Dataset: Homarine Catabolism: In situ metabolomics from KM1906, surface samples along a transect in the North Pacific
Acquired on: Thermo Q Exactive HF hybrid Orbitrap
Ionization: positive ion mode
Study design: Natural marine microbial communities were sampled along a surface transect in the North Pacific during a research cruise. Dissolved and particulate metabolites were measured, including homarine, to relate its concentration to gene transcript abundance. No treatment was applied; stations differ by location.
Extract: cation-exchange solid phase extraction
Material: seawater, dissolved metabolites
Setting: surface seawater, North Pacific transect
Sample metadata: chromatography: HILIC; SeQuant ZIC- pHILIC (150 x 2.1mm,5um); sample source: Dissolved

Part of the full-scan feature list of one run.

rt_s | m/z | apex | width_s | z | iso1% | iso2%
4 | 231.116 | 7.8e6 | 3 | 1 | 10 | 4
4 | 61.040 | 1.3e6 | 5 | - | - | -
4 | 102.092 | 8.4e5 | 4 | - | - | -
4 | 60.045 | 6.6e5 | 4 | - | - | -
4 | 228.069 | 6.0e5 | 7 | - | - | -
4 | 210.058 | 4.9e5 | 4 | - | - | -
4 | 236.072 | 4.2e5 | 6 | - | - | -
4 | 89.035 | 3.8e5 | 7 | - | - | -
4 | 230.085 | 2.1e5 | 6 | - | - | -
4 | 91.042 | 9.8e4 | 6 | - | - | -
4 | 226.053 | 8.4e4 | 6 | - | - | -
5 | 113.108 | 1.9e8 | 3 | - | - | -
5 | 74.097 | 1.3e8 | 3 | 1 | 4 | -
5 | 111.092 | 1.2e8 | 3 | - | - | -
5 | 139.123 | 7.2e7 | 3 | - | - | -
5 | 157.134 | 5.4e7 | 3 | - | - | -
5 | 96.081 | 3.8e7 | 3 | - | - | -
5 | 88.076 | 2.2e7 | 3 | 1 | 3 | -
5 | 132.102 | 2.2e7 | 3 | 1 | 6 | -
5 | 114.092 | 1.6e7 | 3 | 1 | 7 | -
5 | 116.107 | 1.4e7 | 3 | - | - | -
5 | 159.149 | 9.9e6 | 3 | - | - | -
5 | 98.097 | 9.3e6 | 3 | - | - | -
5 | 112.076 | 9.2e6 | 3 | 1 | 6 | -
5 | 100.113 | 7.7e6 | 3 | - | - | -
5 | 70.066 | 6.5e6 | 3 | - | - | -
5 | 130.086 | 3.9e6 | 3 | - | - | -
5 | 87.092 | 3.7e6 | 7 | - | - | -
5 | 131.118 | 3.7e6 | 7 | 1 | 4 | -
5 | 156.150 | 2.1e6 | 3 | - | - | -
5 | 144.138 | 1.5e6 | 3 | - | - | -
5 | 94.066 | 1.4e6 | 3 | - | - | -
5 | 85.077 | 1.3e6 | 6 | - | - | -
5 | 259.148 | 1.3e6 | 4 | - | - | -
5 | 90.092 | 1.1e6 | 3 | - | - | -
5 | 86.061 | 1.0e6 | 4 | - | - | -
5 | 100.051 | 9.6e5 | 3 | - | - | -
5 | 142.123 | 8.1e5 | 3 | - | - | -
5 | 99.092 | 6.2e5 | 4 | - | - | -
5 | 86.097 | 6.0e5 | 3 | - | - | -
5 | 172.097 | 4.2e5 | 3 | - | - | -
5 | 125.108 | 4.0e5 | 3 | - | - | -
5 | 172.145 | 3.6e5 | 4 | - | - | -
5 | 84.081 | 3.6e5 | 5 | - | - | -
5 | 174.113 | 2.6e5 | 3 | - | - | -
5 | 109.076 | 2.2e5 | 3 | - | - | -
5 | 227.635 | 2.0e5 | 6 | - | - | -
5 | 123.500 | 1.7e5 | 7 | - | - | -
5 | 73.078 | 1.7e5 | 4 | - | - | -
5 | 127.087 | 1.3e5 | 4 | - | - | -
6 | 72.081 | 5.4e7 | 4 | 1 | 4 | -
6 | 102.128 | 2.3e6 | 3 | - | - | -
6 | 234.918 | 5.0e5 | 5 | - | - | -
6 | 145.170 | 3.2e5 | 3 | - | - | -
6 | 144.928 | 3.1e5 | 6 | - | - | -
6 | 168.946 | 3.1e5 | 5 | - | - | -
6 | 123.041 | 1.8e5 | 4 | - | - | -
6 | 340.882 | 1.6e5 | 6 | - | - | -
6 | 68.050 | 1.2e5 | 6 | - | - | -
6 | 186.149 | 9.7e4 | 6 | - | - | -
6 | 128.144 | 9.5e4 | 5 | - | - | -
6 | 296.918 | 9.4e4 | 6 | - | - | -
7 | 128.954 | 2.9e6 | 6 | - | - | -
7 | 89.108 | 7.7e5 | 18 | - | - | -
7 | 383.400 | 3.0e5 | 16 | - | - | -
7 | 274.910 | 2.7e5 | 5 | - | - | -
7 | 250.892 | 7.4e4 | 5 | - | - | -
9 | 324.077 | 3.3e5 | 20 | - | - | -
9 | 257.153 | 8.0e4 | 62 | - | - | -
10 | 94.066 | 4.6e5 | 14 | 1 | 8 | -
10 | 284.197 | 4.3e5 | 84 | 1 | 18 | -
10 | 339.265 | 3.9e5 | 87 | - | - | -
10 | 125.071 | 1.6e5 | 5 | - | - | -
10 | 93.022 | 8.6e4 | 24 | - | - | -
10 | 363.088 | 7.5e4 | 10 | - | - | -
11 | 520.356 | 2.0e5 | 18 | 1 | 32 | -
14 | 340.268 | 9.1e4 | 40 | - | - | -
14 | 125.071 | 1.9e5 | 7 | - | - | -
14 | 108.081 | 1.2e5 | 27 | - | - | -
16 | 194.085 | 3.0e5 | 86 | - | - | -
16 | 141.113 | 7.0e4 | 10 | - | - | -
17 | 296.046 | 3.9e6 | 85 | - | - | -
18 | 341.104 | 7.9e5 | 85 | 1 | 6 | -
21 | 269.035 | 3.6e5 | 85 | - | - | -
21 | 125.071 | 2.0e5 | 26 | - | - | -
23 | 297.050 | 1.7e5 | 84 | - | - | -
23 | 286.117 | 1.5e5 | 83 | - | - | -
23 | 288.113 | 6.8e4 | 68 | - | - | -
26 | 146.980 | 9.8e4 | 64 | - | - | -
40 | 75.100 | 3.0e5 | 18 | - | - | -
47 | 141.114 | 7.5e4 | 35 | - | - | -
55 | 130.159 | 1.7e5 | 159 | - | - | -
59 | 98.097 | 1.9e5 | 238 | - | - | -
66 | 400.888 | 6.8e4 | 85 | - | - | -
74 | 125.071 | 2.1e5 | 57 | - | - | -
74 | 112.062 | 1.7e5 | 14 | - | - | -
87 | 335.011 | 9.8e4 | 7 | - | - | -
91 | 432.239 | 6.5e5 | 11 | 1 | 26 | 5
92 | 460.270 | 5.9e5 | 11 | 1 | 30 | 5
92 | 415.212 | 3.5e5 | 11 | 1 | 24 | 5
